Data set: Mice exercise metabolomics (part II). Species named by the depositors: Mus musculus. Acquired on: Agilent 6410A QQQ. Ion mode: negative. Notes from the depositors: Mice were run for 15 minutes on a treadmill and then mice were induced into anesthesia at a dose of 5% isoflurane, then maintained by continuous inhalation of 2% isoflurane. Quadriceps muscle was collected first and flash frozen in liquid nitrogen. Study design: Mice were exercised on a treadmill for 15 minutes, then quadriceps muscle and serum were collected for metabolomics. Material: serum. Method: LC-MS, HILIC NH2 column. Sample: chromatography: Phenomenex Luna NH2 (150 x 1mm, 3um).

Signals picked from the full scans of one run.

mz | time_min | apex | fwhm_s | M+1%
370.875 | 25.02 | 1.2e3 | 40 | 29
274.889 | 25.04 | 1.5e3 | 8 | -
115.081 | 25.04 | 7.3e2 | 37 | -
366.890 | 25.05 | 1.3e3 | 13 | -
209.073 | 25.05 | 1.3e3 | 24 | -
442.874 | 25.05 | 8.6e2 | 13 | -
177.046 | 25.07 | 1.6e3 | 23 | -
456.835 | 25.07 | 9.0e2 | 16 | -
265.044 | 25.07 | 8.5e2 | 5 | -
412.830 | 25.09 | 8.8e2 | 43 | -
138.944 | 25.10 | 1.3e3 | 21 | -
1031.987 | 25.10 | 8.1e2 | 7 | -
191.025 | 25.10 | 7.5e2 | 39 | -
289.912 | 25.10 | 7.3e2 | 12 | -
174.063 | 25.12 | 1.3e3 | 21 | -
313.916 | 25.14 | 1.1e3 | 13 | -
248.978 | 25.15 | 1.3e3 | 43 | -
578.818 | 25.15 | 1.0e3 | 69 | -
197.000 | 25.15 | 8.1e2 | 32 | -
249.041 | 25.19 | 1.4e3 | 26 | -
195.943 | 25.19 | 8.9e2 | 43 | -
366.897 | 25.20 | 1.1e3 | 34 | -
441.876 | 25.20 | 1.0e3 | 85 | -
132.941 | 25.20 | 7.8e2 | 29 | -
518.853 | 25.24 | 1.7e3 | 194 | -
137.941 | 25.24 | 1.3e3 | 69 | -
332.917 | 25.24 | 1.2e3 | 100 | -
456.836 | 25.25 | 1.1e3 | 57 | 38
356.999 | 25.25 | 9.7e2 | 82 | -
211.935 | 25.25 | 8.3e2 | 17 | -
316.892 | 25.25 | 8.1e2 | 11 | -
290.910 | 25.25 | 7.8e2 | 9 | -
312.988 | 25.27 | 8.8e2 | 28 | -
395.872 | 25.29 | 1.2e3 | 32 | -
412.827 | 25.29 | 8.0e2 | 30 | -
275.115 | 25.29 | 7.6e2 | 8 | -
314.911 | 25.30 | 1.8e3 | 47 | -
138.975 | 25.30 | 7.9e2 | 13 | -
254.910 | 25.32 | 1.7e3 | 53 | -
313.912 | 25.32 | 1.3e3 | 29 | -
358.887 | 25.34 | 1.6e3 | 15 | -
198.960 | 25.34 | 1.6e3 | 68 | -
380.905 | 25.34 | 1.3e3 | 61 | -
191.022 | 25.34 | 8.8e2 | 14 | -
195.038 | 25.34 | 8.1e2 | 52 | -
115.079 | 25.34 | 7.4e2 | 10 | -
311.912 | 25.39 | 1.5e3 | 51 | -
276.936 | 25.39 | 1.3e3 | 27 | -
209.072 | 25.39 | 1.2e3 | 25 | -
290.903 | 25.39 | 8.4e2 | 10 | -
293.894 | 25.40 | 1.4e3 | 8 | -
272.886 | 25.40 | 1.3e3 | 8 | -
366.891 | 25.42 | 1.2e3 | 25 | -
312.982 | 25.45 | 9.2e2 | 9 | -
265.044 | 25.45 | 7.7e2 | 7 | -
249.045 | 25.47 | 1.3e3 | 11 | -
316.895 | 25.47 | 7.6e2 | 11 | -
214.921 | 25.49 | 1.7e3 | 10 | -
121.032 | 25.49 | 9.6e2 | 27 | -
316.887 | 25.49 | 7.9e2 | 10 | -
397.870 | 25.50 | 1.7e3 | 88 | -
294.896 | 25.54 | 1.3e3 | 31 | -
290.902 | 25.54 | 7.8e2 | 6 | -
500.846 | 25.54 | 7.7e2 | 22 | -
379.908 | 25.54 | 7.4e2 | 8 | -
176.986 | 25.55 | 1.6e3 | 22 | -
276.937 | 25.55 | 1.0e3 | 6 | -
517.852 | 25.55 | 9.9e2 | 4 | -
398.868 | 25.57 | 1.3e3 | 77 | -
188.945 | 25.57 | 8.2e2 | 10 | -
259.929 | 25.59 | 1.5e3 | 9 | -
956.975 | 25.60 | 1.8e3 | 269 | -
174.062 | 25.60 | 1.0e3 | 33 | -
325.026 | 25.60 | 8.9e2 | 56 | -
209.070 | 25.62 | 1.1e3 | 7 | -
276.932 | 25.64 | 1.1e3 | 12 | -
318.891 | 25.64 | 1.1e3 | 39 | -
414.877 | 25.65 | 1.6e3 | 31 | -
283.269 | 25.65 | 1.4e3 | 51 | -
260.923 | 25.65 | 1.4e3 | 31 | -
138.942 | 25.65 | 1.4e3 | 10 | -
475.846 | 25.65 | 1.1e3 | 64 | -
196.996 | 25.65 | 8.5e2 | 22 | -
132.940 | 25.65 | 7.7e2 | 26 | -
352.860 | 25.67 | 1.1e3 | 7 | -
394.857 | 25.69 | 8.0e2 | 7 | -
177.044 | 25.70 | 1.3e3 | 10 | -
141.017 | 25.70 | 1.1e3 | 9 | -
198.912 | 25.70 | 7.5e2 | 28 | -
176.933 | 25.74 | 1.7e3 | 46 | -
254.960 | 25.74 | 1.2e3 | 15 | -
578.820 | 25.74 | 1.1e3 | 67 | 58
209.075 | 25.74 | 9.3e2 | 11 | -
261.063 | 25.75 | 1.0e3 | 28 | -
350.866 | 25.75 | 7.5e2 | 10 | -
260.926 | 25.77 | 1.4e3 | 15 | -
177.046 | 25.79 | 1.8e3 | 38 | -
253.023 | 25.79 | 1.8e3 | 47 | -
397.868 | 25.79 | 1.5e3 | 27 | -
293.896 | 25.79 | 1.2e3 | 42 | -
